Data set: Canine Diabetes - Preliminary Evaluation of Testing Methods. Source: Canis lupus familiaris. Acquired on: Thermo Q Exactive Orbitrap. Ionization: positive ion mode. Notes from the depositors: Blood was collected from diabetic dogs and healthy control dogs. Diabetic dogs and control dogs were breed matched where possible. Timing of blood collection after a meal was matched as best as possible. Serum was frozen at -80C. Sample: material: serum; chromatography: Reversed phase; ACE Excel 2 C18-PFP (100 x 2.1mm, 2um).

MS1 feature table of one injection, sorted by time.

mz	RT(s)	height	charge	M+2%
86.060	10	2.6e5	-	-
81.070	10	2.1e5	-	-
87.044	10	1.2e6	-	-
99.080	10	5.0e5	-	-
143.106	10	1.2e6	-	-
113.096	10	5.5e5	-	-
109.101	11	3.7e5	-	-
153.127	11	1.8e5	-	-
85.028	11	4.0e5	-	-
125.096	11	7.2e5	-	-
200.995	11	7.1e5	-	-
176.972	11	3.9e5	-	-
111.080	11	7.2e5	1	-
127.075	11	7.1e5	-	-
127.112	11	5.0e5	1	-
157.122	12	6.3e5	-	-
141.091	12	5.6e5	-	-
111.044	12	2.7e5	-	-
95.085	12	2.3e5	-	-
131.974	12	1.9e5	-	-
83.085	12	1.7e5	-	-
123.117	12	1.9e5	-	-
96.002	12	1.7e5	-	-
102.091	12	3.4e5	-	-
186.956	13	2.9e5	-	-
112.039	13	1.9e5	-	-
155.106	14	3.0e5	-	-
117.055	14	4.3e5	-	-
139.112	14	3.7e5	-	-
143.070	14	3.5e5	-	-
171.138	14	3.5e5	1	-
125.060	14	3.1e5	-	-
157.086	14	2.8e5	-	-
153.091	14	2.0e5	-	-
185.153	14	1.9e5	-	-
88.039	15	3.1e5	-	-
99.044	15	5.5e5	-	-
119.081	15	1.3e6	1	-
128.070	15	2.9e5	-	-
171.101	15	1.7e5	-	-
88.076	15	5.6e5	-	-
103.039	15	2.6e5	-	-
114.055	15	5.0e5	-	-
113.035	15	2.0e5	-	-
139.075	16	3.2e5	-	-
103.050	16	1.8e5	-	-
102.055	16	3.7e5	-	-
129.055	17	4.1e5	-	-
115.039	17	3.0e5	-	-
131.070	17	2.3e5	-	-
177.979	17	3.8e5	-	-
100.039	18	3.0e5	-	-
120.077	23	1.6e5	-	-
135.945	25	2.0e5	-	-
89.035	32	2.3e5	-	-
116.966	32	2.1e5	-	-
139.982	32	6.9e5	-	-
136.953	33	6.2e5	-	-
139.963	34	4.7e5	-	-
157.974	34	2.8e5	-	-
118.943	34	8.7e5	-	-
198.000	34	2.3e5	-	-
143.039	34	7.5e5	-	-
138.034	34	4.3e5	-	-
172.018	34	1.8e5	-	-
161.050	35	3.5e5	-	-
134.987	35	9.1e5	-	-
125.002	35	7.9e5	-	-
176.013	35	6.6e5	-	-
152.997	35	6.0e5	-	-
97.008	35	5.8e5	-	-
174.984	35	2.2e5	-	-
166.029	35	2.2e5	-	-
184.969	35	2.0e5	-	-
106.992	35	9.4e5	-	-
102.013	36	5.7e5	-	-
144.992	36	2.9e5	-	-
88.525	36	2.9e5	-	-
94.045	36	2.5e5	-	-
91.542	36	1.9e5	-	-
162.007	36	1.3e6	1	-
171.991	36	9.5e5	-	-
146.030	36	7.7e5	1	14
108.536	36	7.5e5	-	-
185.023	36	6.7e5	1	-
150.014	36	5.3e5	-	-
151.949	36	5.2e5	-	-
167.963	36	4.4e5	-	-
79.519	36	4.0e5	-	-
169.045	36	3.7e5	1	15
153.948	36	3.5e5	-	-
132.998	36	3.3e5	-	-
203.033	36	3.0e5	-	-
100.029	36	3.0e5	-	-
156.014	36	2.9e5	-	-
93.015	36	2.2e5	-	-
82.022	36	2.1e5	-	-
90.020	36	1.8e5	-	-
187.986	36	1.7e5	-	-
105.003	36	1.2e6	1	14
100.033	36	8.5e5	-	-
122.019	36	6.0e5	-	-
86.993	36	4.9e5	-	-
97.991	36	4.1e5	-	-
102.535	36	3.4e5	-	-
83.536	36	3.1e5	-	-
97.534	36	2.8e5	-	-
118.984	36	2.5e5	-	-
89.107	36	2.3e5	-	-
190.002	36	2.0e5	-	-
171.959	36	1.9e5	-	-
81.014	36	1.9e5	-	-
99.003	36	1.9e5	-	-
100.024	36	1.8e5	-	-
130.965	36	1.1e6	-	-
149.952	36	9.4e5	-	-
92.522	36	8.2e5	-	-
97.028	36	6.8e5	-	-
91.024	36	3.6e5	-	-
169.960	36	2.7e5	-	-
91.524	36	2.5e5	-	-
83.037	36	2.4e5	-	-
147.989	36	2.0e5	-	-
142.989	36	1.9e5	-	-
126.998	36	1.9e5	-	-
104.523	36	1.8e5	-	-
120.981	37	1.4e6	-	-
148.976	37	1.2e6	-	-
190.979	37	3.9e5	-	-
145.000	37	2.7e5	-	-
192.976	37	2.3e5	-	-
133.097	37	8.2e5	-	-
116.070	37	4.0e5	-	-
232.928	37	3.4e5	-	-
214.917	37	3.0e5	-	-
255.944	37	2.1e5	-	-
130.086	37	7.2e5	1	-
282.904	37	3.2e5	-	-
170.957	37	1.0e6	-	-
350.891	37	2.6e5	-	-
142.948	37	1.7e5	-	-
211.984	37	1.7e5	-	-
356.908	37	1.3e6	1	-
196.961	37	7.3e5	-	-
204.957	37	4.0e5	1	19
168.966	37	3.9e5	-	-
193.973	37	3.7e5	-	-
272.944	37	3.4e5	1	-
134.966	37	2.4e5	-	-
304.894	37	2.1e5	-	-
340.931	37	1.8e5	-	-
424.895	38	9.8e5	1	-
492.883	38	5.4e5	1	-
560.870	38	4.1e5	-	-
156.042	38	4.0e5	-	-
628.858	38	2.9e5	-	-
696.844	38	2.9e5	-	-
764.833	38	2.6e5	-	-
631.866	38	2.2e5	-	-
179.104	38	2.7e5	-	-
597.872	38	1.7e5	-	-
137.057	38	3.8e5	-	-
156.948	38	3.2e5	-	-
832.820	38	2.1e5	-	-
224.935	38	1.9e5	-	-
665.860	38	2.1e5	-	-
699.853	38	1.8e5	-	-
193.120	38	1.9e5	-	-
118.971	38	1.7e5	-	-
105.042	39	3.5e5	-	-
179.067	39	2.1e5	-	-
873.332	39	2.0e5	2	-
907.327	39	1.8e5	2	-
601.382	39	2.6e5	-	-
805.345	39	2.2e5	-	-
880.819	39	2.0e5	-	-
125.032	39	1.8e5	-	-
974.812	39	1.4e6	1	-
600.881	39	1.3e6	-	-
736.856	39	1.1e6	1	-
804.843	39	8.7e5	-	-
872.831	39	7.6e5	1	-
514.874	39	5.8e5	1	-
676.856	39	5.4e5	1	-
940.818	39	4.3e5	-	-
710.849	39	4.0e5	1	-
669.370	39	3.9e5	-	-
608.869	39	3.5e5	-	-
642.861	39	3.4e5	-	-
778.838	39	3.3e5	-	-
703.364	39	3.3e5	-	-
786.824	39	3.3e5	-	-
771.351	39	3.3e5	-	-
635.376	39	3.2e5	-	-
744.842	39	3.0e5	1	-
812.830	39	3.0e5	-	-
718.837	39	2.6e5	-	-
737.358	39	2.5e5	2	-
846.825	39	2.2e5	-	-
574.874	39	2.1e5	-	-
